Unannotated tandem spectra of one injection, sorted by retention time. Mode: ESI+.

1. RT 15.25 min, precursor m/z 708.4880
133.0956	16
165.9299	17
252.2068	18
283.1463	16
377.1678	16
555.4429	18
590.4476	21
607.3924	21
608.3714	19
648.5895	17
663.4388	28
664.4136	20
668.5664	19
708.4881	100

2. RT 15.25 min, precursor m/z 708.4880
134.0865	17
239.1590	29
250.1742	25
327.2098	19
404.2360	17
495.3018	16
542.9620	21
551.3120	18
607.3806	16
607.4029	47
616.4055	44
649.5599	20
663.4622	100
664.4506	53

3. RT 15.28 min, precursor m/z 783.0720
184.0682	4
285.2486	9
328.0181	10
340.1522	4
505.3565	6
506.2060	4
548.9509	5
604.6146	10
667.5596	4
720.4692	4
740.5459	4
783.0764	100

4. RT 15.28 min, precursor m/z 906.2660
221.0845	13
223.0863	8
281.0443	6
281.0616	6
355.0675	51
355.0885	6
356.0743	11
394.3655	7
429.0907	100
430.0836	21
431.0979	8
478.3318	7
807.4818	5
906.2601	23

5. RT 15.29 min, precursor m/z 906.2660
207.0318	8
221.0850	19
265.1512	6
281.0567	15
281.0705	7
337.7203	6
341.0229	15
355.0729	57
356.0739	15
429.0890	100
430.0810	10
430.0949	38
462.3468	7
825.9484	7

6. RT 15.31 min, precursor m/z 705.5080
253.2209	58
283.2512	47
427.3160	47
467.3006	47
468.4052	44
487.2563	44
551.5266	100
601.5536	40
659.4728	62
661.6158	64
663.4306	51

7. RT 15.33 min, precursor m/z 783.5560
173.1570	57
174.1551	43
185.1346	100
197.1212	71
262.1398	43
342.4146	52
413.0376	59
511.3741	48
528.3685	62
544.3771	64
596.7200	48

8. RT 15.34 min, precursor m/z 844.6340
311.0204	5
320.8486	12
395.1001	6
476.3638	7
556.0496	5
560.3497	5
648.4401	11
701.5281	5
754.5156	6
760.4965	7
760.5601	6
799.6111	11
801.0576	7
844.6224	100

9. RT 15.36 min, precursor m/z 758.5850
267.1700	12
283.0497	11
341.0146	21
345.0387	10
362.2845	18
457.7479	21
477.3913	32
547.2522	10
588.5311	13
617.5706	16
657.5905	10
676.9631	13
755.0927	40
758.5952	100

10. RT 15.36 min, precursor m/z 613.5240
89.0664	40
133.0797	67
135.1182	40
266.1655	44
275.1644	53
293.0623	40
311.2104	47
415.2704	100
415.3022	53
531.9237	67
546.0959	67
573.4980	47

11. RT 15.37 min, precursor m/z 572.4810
134.0938	60
203.0030	53
303.0891	67
329.1067	42
345.1033	100
555.5402	47
558.0920	56

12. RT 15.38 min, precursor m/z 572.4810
266.9618	44
279.1028	87
295.1698	37
303.1499	50
330.1350	50
412.7295	100
516.2647	44
528.3793	73
555.3154	56

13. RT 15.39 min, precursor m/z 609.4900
265.1435	29
309.2681	22
313.2049	100
325.3194	55
353.3003	22
355.0811	33
371.3762	23
403.2433	23
429.4252	27
592.5863	23
593.3920	22
593.6295	26

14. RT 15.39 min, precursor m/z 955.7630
323.2751	6
417.1002	8
431.0435	17
676.4195	7
809.5162	7
918.6505	5
934.3148	11
955.7583	100

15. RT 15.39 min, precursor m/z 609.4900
185.0382	53
235.0963	45
240.8691	65
250.9893	45
282.2855	80
311.3084	50
325.3256	48
328.8035	58
354.3502	70
355.0780	48
418.9856	48
424.9600	70
568.5266	70
590.3270	100

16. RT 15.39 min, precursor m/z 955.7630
108.0844	9
235.0566	4
337.0345	16
503.8784	6
730.4618	4
755.5140	6
824.7826	4
855.4962	6
859.7579	5
938.7656	9
955.7651	100

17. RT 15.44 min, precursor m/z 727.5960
316.0308	5
477.2605	5
483.3632	9
534.5526	7
545.3346	8
566.3423	7
661.9855	20
673.5009	5
686.4271	44
686.4506	100
687.4464	16
701.4485	5
724.4471	5

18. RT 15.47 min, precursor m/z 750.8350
59.0501	19
117.0920	20
283.2203	15
443.0909	13
495.4254	14
538.9672	17
713.0708	13
750.8373	100

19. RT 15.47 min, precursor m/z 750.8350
88.0755	6
381.7513	10
492.3568	10
577.4011	6
607.4146	20
611.8793	10
663.4431	6
663.4606	7
677.5288	6
678.9675	6
708.9391	6
711.3423	7
714.6052	8
750.8392	100

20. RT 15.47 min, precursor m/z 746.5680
226.9881	11
345.0045	9
419.2986	9
422.0851	9
439.2763	10
490.3492	10
553.3567	18
580.2562	11
633.5745	9
649.4332	19
649.9095	9
677.8752	18
699.5577	14
746.5715	100

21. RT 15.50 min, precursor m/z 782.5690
118.1215	5
186.1383	4
243.1612	17
272.1990	5
330.2187	6
371.2457	8
408.7524	5
495.4467	5
525.3542	5
621.8312	5
708.6005	5
737.5511	5
751.0020	5
782.5782	100

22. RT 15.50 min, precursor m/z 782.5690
302.7046	5
380.7435	5
450.2574	5
467.8243	5
528.8926	5
540.4488	8
554.8647	8
584.3812	6
603.4061	5
667.4343	13
728.9830	6
742.9706	6
761.5041	6
782.5747	100

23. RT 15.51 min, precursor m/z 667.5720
123.0440	72
151.0841	77
270.0030	62
411.1704	49
431.1152	100
468.3570	46
468.8087	74
554.3395	67
555.3389	54
586.9871	67
618.5547	49
623.6383	51

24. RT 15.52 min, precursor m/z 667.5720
184.9780	25
203.0432	34
261.1377	49
272.1695	25
428.0143	30
538.2124	27
552.3383	38
600.0344	30
612.4207	28
621.0608	41
621.4283	35
628.3899	100
646.1209	44
667.5673	87

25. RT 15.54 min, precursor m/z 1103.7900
441.2942	10
453.1273	4
685.3962	6
685.4250	28
685.4460	100
686.4316	4
686.4509	4
732.8612	11
737.4860	5
850.5670	4
867.0097	7
967.5101	6
1039.6145	5
1103.7859	11

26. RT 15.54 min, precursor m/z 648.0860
462.3140	6
495.2581	23
495.2801	19
496.2579	6
496.2733	5
551.3287	100
552.3187	17
552.3374	25
607.3899	48
607.4159	8
608.3972	6
648.0867	13

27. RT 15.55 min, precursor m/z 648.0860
439.2077	11
476.9380	4
495.2662	45
496.2569	7
496.2738	16
551.3307	100
552.3419	28
575.0254	6
607.3852	46
607.4067	26
608.3767	9
608.3998	20

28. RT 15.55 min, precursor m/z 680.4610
338.2086	6
551.3238	51
552.3338	21
607.3660	32
607.3888	100
607.4171	13
608.3973	32
608.4312	8
609.4170	7
652.8362	6
663.4465	94
663.4890	25
664.4387	30
664.4716	14

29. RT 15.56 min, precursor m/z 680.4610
186.1240	7
260.9383	5
495.2966	17
538.8673	6
551.3218	12
551.3392	19
607.3980	100
607.4362	6
608.3885	33
663.4533	87
664.4460	8
664.4686	13
664.4878	11
680.4648	9

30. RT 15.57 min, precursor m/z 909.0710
113.0585	5
124.0899	30
247.1697	100
248.1817	10
356.0669	5
410.6759	5
429.0783	5
430.0829	5
431.0872	16
505.1198	5
621.3987	6
886.6079	5
905.0462	7
905.9998	8

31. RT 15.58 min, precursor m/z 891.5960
187.1187	8
229.0634	6
229.1438	100
230.1517	14
355.2900	7
373.8736	5
431.0963	6
663.4626	5
675.2518	6
685.4522	6
705.5005	5
735.6986	7
850.9793	9
863.5693	7

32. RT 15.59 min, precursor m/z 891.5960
228.2303	6
229.1396	100
230.1368	36
231.1479	5
431.0792	8
810.9421	9
851.9817	6

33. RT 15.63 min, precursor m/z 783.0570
101.0576	42
215.1515	85
263.0932	46
281.8406	46
404.9899	44
545.3549	46
598.5400	38
602.4493	40
664.4337	73
683.2563	44
729.9919	46
737.4871	100
762.2460	52
770.8116	60

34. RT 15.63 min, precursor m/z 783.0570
122.0928	9
342.7269	9
382.4623	13
522.8519	10
583.8856	12
593.3389	9
604.7462	10
656.3897	9
670.4978	20
743.1169	18
752.2380	14
768.8146	11
779.0145	10
783.0631	100

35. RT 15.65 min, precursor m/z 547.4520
142.9345	29
231.2033	82
241.0516	37
419.1776	100

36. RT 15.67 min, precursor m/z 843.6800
143.0699	4
165.0832	5
261.0715	4
605.4744	4
679.4607	7
703.5963	4
758.4495	8
781.6378	4
781.6643	4
784.6922	4
797.6755	7
843.6896	100

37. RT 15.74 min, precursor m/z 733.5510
165.1025	8
168.0663	7
496.9061	7
506.4623	5
508.9536	6
538.7521	12
629.2354	5
637.4061	7
649.4594	5
649.9741	5
679.4469	4
689.6320	4
719.6453	6
733.5604	100

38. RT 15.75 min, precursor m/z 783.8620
157.1043	5
483.3789	6
525.9136	5
546.3651	8
547.3556	6
547.7997	5
551.5428	12
614.3014	11
648.0070	7
668.9603	7
715.6393	6
738.5871	9
769.0174	7
783.8658	100

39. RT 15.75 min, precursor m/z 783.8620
219.0600	54
303.1675	44
329.3091	100
454.3687	59
532.9423	54
685.4345	46
722.6288	59
743.8514	66
771.2861	63

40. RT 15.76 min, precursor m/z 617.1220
109.1011	67
243.9282	100
307.2991	74
358.0774	67
572.3042	74

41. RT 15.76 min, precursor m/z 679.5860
263.0107	6
429.2606	15
555.3767	6
562.0649	8
567.3460	6
599.3846	6
633.4001	15
644.4138	6
679.5935	100

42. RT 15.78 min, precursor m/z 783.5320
152.1131	9
214.1445	6
305.1562	6
323.0099	7
439.7979	11
482.3899	11
513.1950	9
527.0531	7
527.7274	7
693.4410	14
720.5219	10
721.6054	11
747.5488	8
783.5239	100

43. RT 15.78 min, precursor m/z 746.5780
145.0607	17
149.0212	15
173.1115	16
175.1360	15
180.0617	14
191.1317	14
214.1427	30
351.9118	55
398.0454	16
435.7752	37
490.3500	30
678.6332	18
710.4186	17
746.5875	100

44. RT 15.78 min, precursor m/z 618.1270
125.0228	9
259.0880	11
263.2365	9
283.2639	9
284.2697	13
363.0671	11
402.3238	22
414.7885	18
468.3260	11
511.8335	16
520.3823	10
537.9562	10
618.1273	100

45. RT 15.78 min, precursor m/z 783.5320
219.1418	9
248.1570	7
371.2468	8
410.2551	8
525.8573	6
552.5204	7
563.3706	10
630.9585	7
636.0120	7
710.6537	12
747.5375	7
762.7523	11
766.6860	13
783.5435	100

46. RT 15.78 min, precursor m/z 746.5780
275.0418	12
297.9911	17
427.7924	19
448.7935	30
461.0708	12
463.3222	17
474.0061	12
490.3408	12
492.3384	32
575.5309	17
647.3217	19
678.5854	15
718.4553	13
746.5772	100

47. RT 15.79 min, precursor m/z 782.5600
239.2346	36
351.2331	38
414.5045	42
482.3831	46
482.4070	42
509.4707	100
547.3658	36
590.1535	38
611.7347	46
647.7535	38
652.0974	48
700.9703	38
737.6187	42
766.0148	58

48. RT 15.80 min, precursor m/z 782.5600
208.1033	70
247.8273	60
393.1484	53
462.3248	82
496.3121	53
551.5038	70
587.5507	58
633.8204	60
647.0883	70
677.1509	62
738.6179	100
738.6372	100
740.6451	93
742.9692	60

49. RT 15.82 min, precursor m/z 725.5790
685.3968	6
685.4358	100
685.4744	5
686.4380	15
725.5820	16

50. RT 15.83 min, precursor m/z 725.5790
64.9800	5
601.0118	8
685.4360	100
725.5725	12

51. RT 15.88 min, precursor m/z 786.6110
552.4196	60
558.4059	83
663.4402	83
670.4313	100
702.5400	60
703.0970	60
769.7053	67

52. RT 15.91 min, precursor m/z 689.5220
123.9434	32
141.0929	34
280.1834	34
327.2141	32
327.2574	44
386.6618	42
433.2892	29
494.9972	48
661.3762	48
661.4072	100
662.3723	29
667.7714	37
671.6424	31

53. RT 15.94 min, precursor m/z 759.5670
133.0844	6
303.1988	12
335.1538	7
356.0835	3
369.0753	4
393.3518	4
431.3584	5
437.2892	4
449.5023	5
632.1501	4
714.4498	7
733.4786	5
737.9917	7
759.5671	100

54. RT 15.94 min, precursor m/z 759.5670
80.9522	3
236.1235	5
257.3166	4
341.0568	5
401.0395	4
444.3680	5
461.3873	4
503.3792	3
504.1078	3
545.4418	3
692.5042	4
719.5707	3
743.2621	11
759.5654	100

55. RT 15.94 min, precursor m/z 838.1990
174.1638	9
222.0940	12
358.0685	6
360.0636	8
484.3486	7
489.0615	10
583.3943	8
586.9060	6
599.9709	6
668.0811	7
671.5593	8
695.4932	16
823.4880	7
838.1891	100

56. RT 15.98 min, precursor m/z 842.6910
221.1054	5
292.9398	5
312.1607	9
348.1429	7
356.9453	7
427.9918	5
477.2917	5
498.0358	6
631.4755	5
792.5557	5
842.6930	100

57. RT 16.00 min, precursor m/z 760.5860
89.0594	7
135.0828	14
175.1336	9
238.1115	6
240.8654	10
323.1459	6
354.8508	11
429.1992	7
465.1770	7
496.8243	7
571.1437	7
604.5524	28
714.9444	7
760.5850	100

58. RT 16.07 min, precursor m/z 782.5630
116.0784	44
117.0887	49
143.0715	44
147.0040	49
467.3088	70
483.3854	42
505.3430	100
548.4748	44
614.3562	47
615.3135	47
641.9189	44
720.6119	53
765.5030	47
778.0168	60

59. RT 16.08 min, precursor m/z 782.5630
119.0822	5
226.0506	8
282.9591	7
318.2860	6
487.8296	6
529.9479	8
551.4957	6
585.1813	5
651.9549	6
662.6153	8
705.2011	10
738.6252	7
743.4357	5
782.5747	100

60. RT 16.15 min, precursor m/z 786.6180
215.1418	4
298.7516	11
349.1666	4
369.2232	4
447.2855	4
475.0995	6
530.3653	4
558.5178	7
597.4777	4
622.2070	4
650.9281	9
714.5913	7
740.2857	4
786.6253	100

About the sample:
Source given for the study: cover crops
Preparation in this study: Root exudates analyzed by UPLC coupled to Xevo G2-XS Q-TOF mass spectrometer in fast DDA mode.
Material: root exudate
Title: CoverCrop RootExudates LCMS/MS DDA
